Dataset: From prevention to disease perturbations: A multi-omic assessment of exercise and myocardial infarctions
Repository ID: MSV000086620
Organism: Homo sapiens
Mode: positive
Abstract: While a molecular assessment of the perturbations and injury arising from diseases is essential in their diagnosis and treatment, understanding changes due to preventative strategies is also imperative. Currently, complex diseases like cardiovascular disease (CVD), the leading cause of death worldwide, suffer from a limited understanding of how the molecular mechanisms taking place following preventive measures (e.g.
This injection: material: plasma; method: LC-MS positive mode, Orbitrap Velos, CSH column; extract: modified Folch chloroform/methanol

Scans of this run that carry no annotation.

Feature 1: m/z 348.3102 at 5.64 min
msms <- data.frame(mz = c(86.0692, 122.0730, 166.0949, 256.2586, 260.3034, 268.3069, 300.2787, 304.3717, 330.2794, 348.3134),
  intensity = c(23, 68, 89, 344, 23, 32, 218, 20, 173, 999))

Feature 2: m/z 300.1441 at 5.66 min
msms <- data.frame(mz = c(132.1506, 159.1787, 199.0588, 200.2058, 240.2018, 258.9627, 268.3123, 281.2789, 282.2262, 283.0697),
  intensity = c(594, 103, 164, 127, 526, 148, 90, 87, 999, 584))

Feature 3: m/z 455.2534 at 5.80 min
msms <- data.frame(mz = c(119.9109, 128.9534, 170.1726, 186.0997, 220.8402, 229.2885, 305.1026, 306.8974, 345.0273, 403.7391),
  intensity = c(676, 999, 655, 617, 659, 707, 656, 604, 614, 726))

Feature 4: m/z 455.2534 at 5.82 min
msms <- data.frame(mz = c(347.3544, 355.8467, 371.0652, 395.2144, 397.0447, 414.0714, 419.1781, 436.4316, 437.3398, 438.3570),
  intensity = c(162, 999, 255, 713, 330, 173, 357, 155, 844, 387))

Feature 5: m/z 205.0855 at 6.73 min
msms <- data.frame(mz = c(204.1745, 205.1009, 205.1212, 205.1562, 205.1835),
  intensity = c(297, 999, 70, 78, 45))

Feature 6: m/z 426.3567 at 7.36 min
msms <- data.frame(mz = c(241.1328, 247.2582, 255.1623, 265.2264, 269.1670, 283.1881, 297.1833, 311.1847, 325.2182, 367.2902),
  intensity = c(108, 158, 150, 332, 202, 261, 232, 190, 72, 999))

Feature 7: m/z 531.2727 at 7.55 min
msms <- data.frame(mz = c(119.0238, 133.0443, 235.1135, 237.1113, 243.0555, 279.0414, 307.0993, 397.1566, 411.1812, 513.3108),
  intensity = c(497, 446, 754, 134, 355, 189, 736, 535, 999, 200))

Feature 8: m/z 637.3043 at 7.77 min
msms <- data.frame(mz = c(337.0238, 393.0865, 469.1177, 525.1804, 581.2426, 637.3057),
  intensity = c(68, 162, 45, 380, 999, 131))

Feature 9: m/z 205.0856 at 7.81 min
msms <- data.frame(mz = c(132.1123, 137.8694, 148.1405, 178.8969, 180.9676),
  intensity = c(871, 910, 951, 999, 859))

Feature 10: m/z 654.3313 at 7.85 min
msms <- data.frame(mz = c(98.8658, 104.1065, 184.0732, 255.0975, 322.1954, 371.9868, 463.2194, 495.2724, 525.1648, 581.2425),
  intensity = c(46, 119, 999, 55, 50, 73, 222, 53, 133, 358))

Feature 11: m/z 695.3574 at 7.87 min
msms <- data.frame(mz = c(184.0046, 185.0626, 307.2724, 610.1482, 637.2456, 639.4120, 659.3973, 677.4988, 678.5411, 686.7730),
  intensity = c(999, 142, 116, 77, 170, 659, 155, 310, 310, 74))

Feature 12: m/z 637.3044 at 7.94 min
msms <- data.frame(mz = c(337.0237, 393.0864, 469.1175, 525.1802, 581.2425, 637.3058),
  intensity = c(67, 156, 44, 377, 999, 131))

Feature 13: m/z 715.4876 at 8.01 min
msms <- data.frame(mz = c(104.1067, 184.0734, 283.2613, 284.2656, 319.1946, 393.8317, 399.9606, 436.9955, 488.6883, 658.2817),
  intensity = c(272, 676, 145, 148, 337, 125, 101, 101, 111, 999))

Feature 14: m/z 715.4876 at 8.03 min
msms <- data.frame(mz = c(184.0105, 612.0106, 639.1426, 655.2565, 656.2915, 657.2243, 658.3229, 659.2918, 697.5519, 698.4769),
  intensity = c(380, 311, 399, 999, 368, 949, 907, 244, 774, 456))

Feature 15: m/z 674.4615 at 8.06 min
msms <- data.frame(mz = c(489.1722, 527.3270, 545.1992, 583.3188, 601.2083, 602.2488, 639.3817, 655.7800, 657.2327),
  intensity = c(35, 87, 844, 156, 999, 33, 280, 33, 674))

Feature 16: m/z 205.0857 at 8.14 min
msms <- data.frame(mz = c(134.9417),
  intensity = c(999))

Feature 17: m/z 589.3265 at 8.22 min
msms <- data.frame(mz = c(485.2438, 504.2982, 528.3456, 529.2756, 530.3068, 531.2786, 553.4805, 570.5362, 571.4908, 572.4166),
  intensity = c(108, 999, 107, 213, 376, 402, 105, 151, 664, 118))

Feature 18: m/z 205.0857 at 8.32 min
msms <- data.frame(mz = c(164.9193),
  intensity = c(999))

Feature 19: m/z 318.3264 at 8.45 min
msms <- data.frame(mz = c(299.3175, 316.7617),
  intensity = c(154, 999))

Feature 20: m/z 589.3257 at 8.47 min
msms <- data.frame(mz = c(504.4263, 507.0650, 528.7495, 530.2219, 531.2842, 545.2041, 550.5753, 570.3745, 571.4096, 572.3704),
  intensity = c(234, 135, 329, 508, 803, 100, 155, 200, 999, 269))

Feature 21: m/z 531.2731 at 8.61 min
msms <- data.frame(mz = c(119.0493, 133.0073, 235.1522, 243.1628, 279.0875, 307.0837, 397.2007, 411.1538, 471.2890, 472.3021),
  intensity = c(498, 455, 739, 394, 179, 742, 512, 999, 429, 141))

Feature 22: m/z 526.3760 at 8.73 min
msms <- data.frame(mz = c(184.0646, 185.0514, 186.0346, 327.3410, 506.4332, 507.3884, 508.3762, 509.4396),
  intensity = c(694, 274, 203, 60, 34, 123, 999, 130))

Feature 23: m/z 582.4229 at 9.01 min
msms <- data.frame(mz = c(104.1066, 184.0731, 283.2628, 312.8033, 321.2065, 322.2096, 450.7944, 506.3554, 524.3699, 526.2587),
  intensity = c(353, 425, 999, 50, 241, 340, 52, 97, 533, 87))

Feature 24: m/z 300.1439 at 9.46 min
msms <- data.frame(mz = c(106.1445, 228.2048, 240.0375, 241.2685, 254.2963, 264.0533, 272.2770, 281.0462, 282.3177, 283.1710),
  intensity = c(68, 115, 88, 123, 45, 60, 688, 57, 999, 255))

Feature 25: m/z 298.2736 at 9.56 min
msms <- data.frame(mz = c(88.0313, 100.0610, 200.1915, 214.1831, 239.0927, 242.2585, 256.2702, 263.2012, 280.2631, 281.1687),
  intensity = c(111, 104, 125, 122, 144, 117, 530, 179, 999, 360))

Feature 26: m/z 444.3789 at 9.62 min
msms <- data.frame(mz = c(145.1040, 185.1533, 236.2987, 270.2783, 288.8069, 297.9287, 300.1411, 324.3268, 325.3279, 441.4887),
  intensity = c(186, 999, 90, 180, 94, 90, 265, 154, 304, 94))

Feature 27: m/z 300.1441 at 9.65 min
msms <- data.frame(mz = c(111.1305, 168.0203, 182.0747, 240.0221, 242.1280, 251.9365, 264.1295, 271.3153, 282.3268, 283.2852),
  intensity = c(35, 90, 46, 127, 32, 38, 77, 175, 999, 251))

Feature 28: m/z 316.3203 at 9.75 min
msms <- data.frame(mz = c(106.1281, 187.1964, 256.1469, 257.2225, 271.2985, 274.0335, 275.0461, 297.2731, 299.2523, 316.3230),
  intensity = c(93, 103, 62, 66, 53, 65, 38, 66, 292, 999))

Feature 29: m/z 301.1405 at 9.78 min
msms <- data.frame(mz = c(159.2083, 240.2731, 241.0891, 242.9710, 245.1729, 255.2725, 258.9649, 282.2942, 283.2126, 283.9645),
  intensity = c(61, 375, 138, 163, 143, 73, 143, 999, 557, 66))

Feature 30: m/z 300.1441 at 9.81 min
msms <- data.frame(mz = c(240.1669, 241.1476, 244.1869, 282.2811, 283.2606),
  intensity = c(41, 31, 38, 999, 172))

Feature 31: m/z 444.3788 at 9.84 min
msms <- data.frame(mz = c(185.1816, 299.7256, 309.3473, 325.2964, 359.0704, 360.1935, 384.2823, 386.0891, 426.4594, 427.3646),
  intensity = c(999, 211, 205, 334, 360, 202, 277, 321, 809, 984))

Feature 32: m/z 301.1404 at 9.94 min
msms <- data.frame(mz = c(240.2729, 241.0000, 242.9813, 245.1699, 255.1554, 259.0378, 272.2864, 282.2674, 283.1994, 284.0623),
  intensity = c(473, 208, 261, 282, 181, 120, 709, 799, 999, 199))

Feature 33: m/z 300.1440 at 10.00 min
msms <- data.frame(mz = c(86.1053, 167.9153, 197.0074, 253.2496, 258.0446, 264.7167, 271.2042, 272.3051, 282.1904, 283.2204),
  intensity = c(57, 61, 68, 85, 66, 61, 64, 633, 999, 259))

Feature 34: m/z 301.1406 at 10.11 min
msms <- data.frame(mz = c(240.1745, 241.0379, 242.0733, 243.1097, 245.1501, 255.2708, 265.2234, 272.3153, 273.3441, 283.2289),
  intensity = c(591, 194, 107, 200, 900, 152, 154, 602, 399, 999))

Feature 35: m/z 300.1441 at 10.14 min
msms <- data.frame(mz = c(168.1402, 240.0121, 242.1873, 254.0515, 258.1606, 258.9842, 268.2543, 272.3291, 282.1826, 283.1806),
  intensity = c(133, 297, 125, 163, 215, 199, 425, 761, 999, 783))

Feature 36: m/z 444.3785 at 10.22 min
msms <- data.frame(mz = c(185.1082, 293.0379, 311.3352, 324.3289, 342.4182, 358.8728, 384.9750, 386.0114, 426.4446, 427.2773),
  intensity = c(999, 37, 54, 53, 62, 124, 64, 67, 110, 98))

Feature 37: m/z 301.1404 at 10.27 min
msms <- data.frame(mz = c(171.2096, 240.2105, 241.0286, 241.9084, 242.9153, 245.1850, 255.1748, 259.0512, 269.2707, 283.3002),
  intensity = c(184, 567, 591, 171, 218, 775, 296, 427, 200, 999))

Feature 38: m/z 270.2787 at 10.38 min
msms <- data.frame(mz = c(88.1097, 158.1107, 211.1302, 213.2066, 233.1730, 235.7849, 242.1399, 252.1531, 253.0200, 270.2775),
  intensity = c(15, 30, 17, 23, 13, 17, 37, 109, 51, 999))

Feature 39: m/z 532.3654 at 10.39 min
msms <- data.frame(mz = c(119.0854, 125.1307, 269.3109, 279.9104, 340.2268, 396.2881, 419.3263, 433.3304, 513.4305, 514.4315),
  intensity = c(587, 124, 118, 133, 151, 999, 164, 175, 239, 209))

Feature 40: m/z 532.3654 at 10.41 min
msms <- data.frame(mz = c(396.3691, 447.3478, 473.1948, 474.3000, 486.4271, 495.4835, 496.5295, 513.4501, 514.5455, 515.4846),
  intensity = c(849, 232, 187, 189, 336, 248, 336, 464, 999, 315))

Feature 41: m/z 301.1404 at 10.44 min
msms <- data.frame(mz = c(203.2179, 241.2591, 243.0570, 245.0691, 259.2281, 272.3383, 273.3114, 282.2520, 283.2341, 301.1420),
  intensity = c(43, 42, 46, 102, 43, 71, 40, 487, 249, 999))

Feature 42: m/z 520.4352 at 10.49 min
msms <- data.frame(mz = c(221.1763, 226.2258, 244.2357, 277.2181, 321.2083, 326.2392, 462.4551, 464.4223, 502.4935, 503.3254),
  intensity = c(41, 614, 388, 55, 78, 255, 34, 124, 999, 312))

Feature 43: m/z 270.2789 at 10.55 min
msms <- data.frame(mz = c(88.1125, 118.9133, 210.0823, 211.2395, 212.0075, 226.0314, 228.0640, 234.0914, 252.2379, 253.1558),
  intensity = c(145, 108, 162, 295, 172, 103, 238, 94, 999, 558))

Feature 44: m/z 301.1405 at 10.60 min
msms <- data.frame(mz = c(240.0573, 240.9909, 245.0298, 255.1074, 259.0735, 268.2184, 269.2733, 282.1886, 283.2726),
  intensity = c(60, 67, 97, 44, 40, 999, 270, 114, 138))

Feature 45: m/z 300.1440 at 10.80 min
msms <- data.frame(mz = c(215.0676, 240.1777, 245.0309, 259.0522, 262.0140, 264.1990, 268.2482, 281.3306, 282.2580, 283.1822),
  intensity = c(194, 160, 192, 127, 188, 165, 999, 151, 816, 825))

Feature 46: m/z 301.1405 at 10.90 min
msms <- data.frame(mz = c(171.1124, 173.1465, 240.2501, 241.0311, 245.1227, 255.1819, 259.1920, 282.1503, 283.1963, 284.1612),
  intensity = c(191, 161, 409, 145, 523, 217, 274, 399, 999, 151))

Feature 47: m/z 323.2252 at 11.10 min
msms <- data.frame(mz = c(249.2309, 252.2885, 263.2208, 264.1212, 264.8064, 277.2938, 281.1411, 286.9088, 291.1378, 305.2185),
  intensity = c(147, 193, 766, 156, 199, 217, 205, 144, 284, 999))

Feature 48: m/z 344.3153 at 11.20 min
msms <- data.frame(mz = c(74.0696, 116.1355, 134.0312, 284.2464, 288.3091, 312.3297, 326.3054, 327.2491),
  intensity = c(99, 46, 999, 938, 95, 32, 175, 46))

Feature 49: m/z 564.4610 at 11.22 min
msms <- data.frame(mz = c(270.2417, 271.3158, 288.1467, 321.1269, 506.3983, 546.3788, 547.3071),
  intensity = c(999, 57, 46, 206, 31, 471, 206))

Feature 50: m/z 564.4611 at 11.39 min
msms <- data.frame(mz = c(270.2409, 321.1491, 546.3765, 547.4194),
  intensity = c(999, 216, 405, 82))

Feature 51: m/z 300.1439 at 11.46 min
msms <- data.frame(mz = c(155.9867, 199.2112, 240.0956, 241.0330, 254.2265, 256.2636, 264.1687, 271.7495, 282.2594, 283.1618),
  intensity = c(127, 183, 528, 152, 225, 207, 136, 216, 999, 206))

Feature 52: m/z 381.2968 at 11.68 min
msms <- data.frame(mz = c(211.0833, 261.2567, 269.1507, 296.0206, 298.9301, 321.0829, 323.1076, 335.1696, 337.0109, 363.2404),
  intensity = c(116, 96, 89, 136, 84, 341, 204, 154, 121, 999))

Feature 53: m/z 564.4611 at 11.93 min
msms <- data.frame(mz = c(270.3056, 270.9957, 321.2209, 382.2663, 546.4927),
  intensity = c(999, 32, 254, 54, 430))

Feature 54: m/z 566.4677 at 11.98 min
msms <- data.frame(mz = c(270.2799, 271.2830, 272.2863, 321.2069, 322.2104, 323.2130, 547.4574, 548.4604, 564.4618, 566.4694),
  intensity = c(606, 632, 65, 152, 197, 29, 151, 38, 83, 999))

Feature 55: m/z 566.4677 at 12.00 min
msms <- data.frame(mz = c(322.3778, 547.5538, 548.5296),
  intensity = c(322, 999, 124))

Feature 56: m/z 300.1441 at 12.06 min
msms <- data.frame(mz = c(138.0042, 168.0313, 189.1295, 211.2365, 240.1047, 242.1618, 258.8326, 281.2460, 282.2267, 283.2380),
  intensity = c(334, 137, 146, 185, 357, 160, 151, 150, 933, 999))

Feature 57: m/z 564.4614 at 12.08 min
msms <- data.frame(mz = c(270.2933, 321.2396, 546.4759),
  intensity = c(999, 212, 389))

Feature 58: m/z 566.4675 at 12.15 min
msms <- data.frame(mz = c(270.2791, 271.2824, 272.2859, 321.2060, 322.2095, 383.2625, 547.4557, 548.4586, 566.4683),
  intensity = c(574, 600, 42, 165, 227, 40, 190, 33, 999))

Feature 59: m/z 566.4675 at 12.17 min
msms <- data.frame(mz = c(270.2742, 271.2523, 272.2463, 321.1955, 322.1870, 323.2057, 382.2341, 383.2575, 547.4188, 548.4503),
  intensity = c(943, 999, 122, 200, 306, 49, 32, 69, 654, 235))

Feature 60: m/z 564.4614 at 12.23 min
msms <- data.frame(mz = c(270.2448, 321.1495, 382.2224, 546.4136),
  intensity = c(999, 328, 89, 464))

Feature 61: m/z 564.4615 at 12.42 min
msms <- data.frame(mz = c(270.2471, 271.2401, 321.1828, 382.2552, 508.4008, 546.4445, 547.3795),
  intensity = c(999, 30, 272, 43, 90, 459, 38))

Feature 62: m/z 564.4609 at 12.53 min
msms <- data.frame(mz = c(270.2670, 321.1441, 382.2283, 546.4368),
  intensity = c(999, 272, 49, 407))

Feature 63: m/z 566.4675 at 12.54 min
msms <- data.frame(mz = c(270.2796, 271.2827, 272.2860, 321.2067, 322.2100, 323.2125, 383.2629, 547.4567, 548.4604, 566.4690),
  intensity = c(510, 531, 48, 155, 216, 31, 42, 151, 35, 999))

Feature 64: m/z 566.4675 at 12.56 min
msms <- data.frame(mz = c(271.3136, 272.3132, 321.2638, 322.2345, 323.2226, 382.2945, 383.2772, 547.4935, 548.4499),
  intensity = c(999, 65, 230, 312, 33, 32, 54, 751, 126))

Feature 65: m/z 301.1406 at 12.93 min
msms <- data.frame(mz = c(189.0359, 241.0893, 245.1287, 254.8899, 258.1074, 259.1505, 272.2172, 283.2746, 284.2869, 301.1363),
  intensity = c(77, 75, 231, 63, 68, 56, 78, 130, 62, 999))

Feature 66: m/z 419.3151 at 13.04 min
msms <- data.frame(mz = c(85.1123, 127.0997, 141.0994, 149.0219, 261.1684, 275.1682, 289.0907, 293.1400),
  intensity = c(304, 999, 44, 91, 71, 979, 62, 418))

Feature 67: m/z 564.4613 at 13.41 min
msms <- data.frame(mz = c(270.3132, 507.5875, 508.4284, 546.5082),
  intensity = c(337, 45, 999, 75))

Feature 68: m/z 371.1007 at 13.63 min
msms <- data.frame(mz = c(149.0448, 266.9990, 268.9784, 281.0511, 285.0096, 299.0622, 339.0390, 355.0701),
  intensity = c(56, 999, 37, 134, 883, 56, 39, 975))

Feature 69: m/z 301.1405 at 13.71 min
msms <- data.frame(mz = c(171.0234, 189.0750, 227.1017, 240.1039, 241.1123, 245.1072, 255.2572, 272.3209, 283.1737, 301.1447),
  intensity = c(55, 40, 38, 68, 64, 178, 55, 41, 108, 999))

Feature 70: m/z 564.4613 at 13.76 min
msms <- data.frame(mz = c(265.2213, 270.2930, 508.3988, 546.4332),
  intensity = c(83, 999, 232, 149))

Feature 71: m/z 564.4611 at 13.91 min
msms <- data.frame(mz = c(265.1100, 270.2592, 270.9308, 508.3660, 546.4584, 564.4605),
  intensity = c(90, 999, 37, 264, 149, 420))

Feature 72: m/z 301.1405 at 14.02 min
msms <- data.frame(mz = c(171.0994, 173.1428, 189.1120, 240.1768, 241.0756, 242.1898, 245.1061, 255.2138, 282.3549, 283.1572),
  intensity = c(313, 333, 188, 305, 421, 217, 999, 301, 518, 573))

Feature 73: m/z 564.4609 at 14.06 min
msms <- data.frame(mz = c(237.1765, 265.1702, 270.3013, 507.6034, 508.4223, 509.0952, 536.4861, 546.5026),
  intensity = c(35, 78, 970, 159, 999, 36, 48, 225))

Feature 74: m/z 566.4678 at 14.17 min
msms <- data.frame(mz = c(265.1433, 266.1469, 270.2790, 271.2823, 451.3248, 508.3963, 509.4021, 510.4056, 547.4553, 566.4684),
  intensity = c(129, 119, 968, 999, 96, 243, 695, 84, 136, 811))

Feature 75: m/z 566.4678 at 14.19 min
msms <- data.frame(mz = c(265.1166, 266.1476, 270.2661, 271.2711, 272.2496, 508.4118, 509.3904, 510.4461, 547.4145, 548.4479),
  intensity = c(63, 53, 628, 642, 80, 240, 999, 241, 250, 76))

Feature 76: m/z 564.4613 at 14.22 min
msms <- data.frame(mz = c(237.1218, 265.1066, 270.2468, 507.4799, 508.4165, 536.4600, 546.4705, 547.4460, 564.4593),
  intensity = c(33, 104, 999, 127, 836, 56, 254, 31, 806))

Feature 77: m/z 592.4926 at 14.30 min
msms <- data.frame(mz = c(298.2943, 299.1518, 321.2176, 574.4854, 575.4529, 592.4888),
  intensity = c(597, 29, 112, 212, 20, 999))

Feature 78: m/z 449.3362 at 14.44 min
msms <- data.frame(mz = c(141.1813, 142.1680, 290.1793, 291.1952, 308.1434, 309.2398, 389.2253, 390.3099, 431.2729, 449.3330),
  intensity = c(713, 724, 775, 951, 727, 915, 532, 295, 999, 750))

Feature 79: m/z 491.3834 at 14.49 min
msms <- data.frame(mz = c(191.1067, 219.1755, 226.2529, 227.2565, 242.2477, 243.2511, 244.2643, 291.1952, 472.4138, 473.4170),
  intensity = c(74, 109, 999, 156, 170, 79, 165, 224, 676, 302))

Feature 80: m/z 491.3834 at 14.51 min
msms <- data.frame(mz = c(226.2211, 227.2419, 242.2572, 244.2122, 270.2948, 291.2058, 432.9313, 472.4410, 473.4469, 482.8770),
  intensity = c(393, 91, 68, 80, 63, 95, 123, 999, 599, 189))

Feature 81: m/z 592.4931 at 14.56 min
msms <- data.frame(mz = c(298.3409, 299.3251, 321.2249, 382.3019, 574.5249, 575.5468),
  intensity = c(999, 61, 288, 76, 436, 71))

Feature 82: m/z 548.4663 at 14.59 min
msms <- data.frame(mz = c(219.2048, 270.2712, 305.1786, 492.4032, 530.4100),
  intensity = c(178, 999, 84, 86, 44))

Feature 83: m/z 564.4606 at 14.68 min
msms <- data.frame(mz = c(237.1208, 265.1231, 270.2257, 507.4034, 508.3662, 536.4439, 546.4075),
  intensity = c(49, 114, 999, 114, 773, 42, 278))

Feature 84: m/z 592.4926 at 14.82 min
msms <- data.frame(mz = c(298.3301, 321.2166, 382.2593, 574.4849, 575.4671),
  intensity = c(999, 262, 39, 399, 34))

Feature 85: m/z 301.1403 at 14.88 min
msms <- data.frame(mz = c(171.0629, 227.1449, 240.2082, 240.9753, 243.2852, 245.1726, 272.3382, 282.2952, 283.2421, 284.1168),
  intensity = c(318, 182, 491, 172, 336, 999, 695, 518, 769, 196))

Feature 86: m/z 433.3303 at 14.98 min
msms <- data.frame(mz = c(85.0535, 99.0690, 127.0920, 141.1075, 148.9784, 275.0459, 289.0628, 293.1099, 307.2693, 320.8785),
  intensity = c(386, 180, 540, 625, 440, 999, 915, 190, 143, 67))

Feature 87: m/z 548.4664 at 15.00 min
msms <- data.frame(mz = c(219.1852, 270.2293, 272.2186, 305.1486, 354.2735, 394.4507, 492.3551, 529.6357, 530.4540, 531.3651),
  intensity = c(350, 999, 122, 103, 94, 41, 256, 52, 278, 115))

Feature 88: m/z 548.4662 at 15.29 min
msms <- data.frame(mz = c(219.1743, 270.2790, 305.2109, 548.4672),
  intensity = c(111, 265, 25, 999))

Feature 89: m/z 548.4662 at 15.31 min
msms <- data.frame(mz = c(219.1704, 270.2872, 305.1441, 492.4544, 530.4963, 548.4730),
  intensity = c(246, 999, 122, 87, 43, 446))

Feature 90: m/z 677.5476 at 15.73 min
msms <- data.frame(mz = c(124.9997, 184.0733, 185.0767, 186.0775),
  intensity = c(34, 999, 281, 120))

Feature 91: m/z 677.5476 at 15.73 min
msms <- data.frame(mz = c(184.0532, 184.9842, 185.9726, 658.5359, 659.4917),
  intensity = c(999, 207, 33, 106, 41))

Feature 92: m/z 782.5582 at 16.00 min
msms <- data.frame(mz = c(184.0305, 185.0243, 186.1299, 496.1778, 641.4972, 697.5364, 723.5281, 724.5632, 764.5559),
  intensity = c(986, 248, 97, 35, 114, 145, 57, 999, 32))

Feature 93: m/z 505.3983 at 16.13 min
msms <- data.frame(mz = c(174.1211, 445.2097, 446.1852, 447.2437, 448.3720, 469.6687, 475.3601, 487.3626, 488.3837, 496.8895),
  intensity = c(68, 117, 105, 126, 49, 59, 74, 524, 165, 999))

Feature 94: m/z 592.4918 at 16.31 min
msms <- data.frame(mz = c(265.1157, 298.2887, 298.9793, 536.3823, 574.4481),
  intensity = c(71, 999, 34, 238, 135))

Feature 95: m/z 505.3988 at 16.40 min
msms <- data.frame(mz = c(329.3771, 420.1473, 429.3692, 445.3318, 447.1469, 469.4692, 487.4186, 488.3112, 497.0109, 505.4046),
  intensity = c(85, 61, 57, 132, 82, 77, 512, 105, 999, 200))

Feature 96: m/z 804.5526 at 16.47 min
msms <- data.frame(mz = c(183.9756, 703.4854, 744.4514, 745.4418),
  intensity = c(999, 31, 128, 119))

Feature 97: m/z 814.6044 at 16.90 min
msms <- data.frame(mz = c(146.9818, 184.0733, 298.7175, 338.4022, 364.7678, 443.2338, 609.4902, 631.4690, 755.4618, 796.5620),
  intensity = c(366, 664, 39, 42, 40, 38, 176, 999, 134, 54))

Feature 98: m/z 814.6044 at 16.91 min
msms <- data.frame(mz = c(631.3816, 755.3845, 756.5071, 796.5141),
  intensity = c(124, 999, 173, 37))

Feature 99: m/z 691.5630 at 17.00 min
msms <- data.frame(mz = c(184.0732, 185.0766, 186.0775),
  intensity = c(999, 291, 122))

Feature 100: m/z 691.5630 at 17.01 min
msms <- data.frame(mz = c(184.0298, 185.0099, 185.9917, 672.6253, 673.6098),
  intensity = c(999, 228, 72, 77, 104))
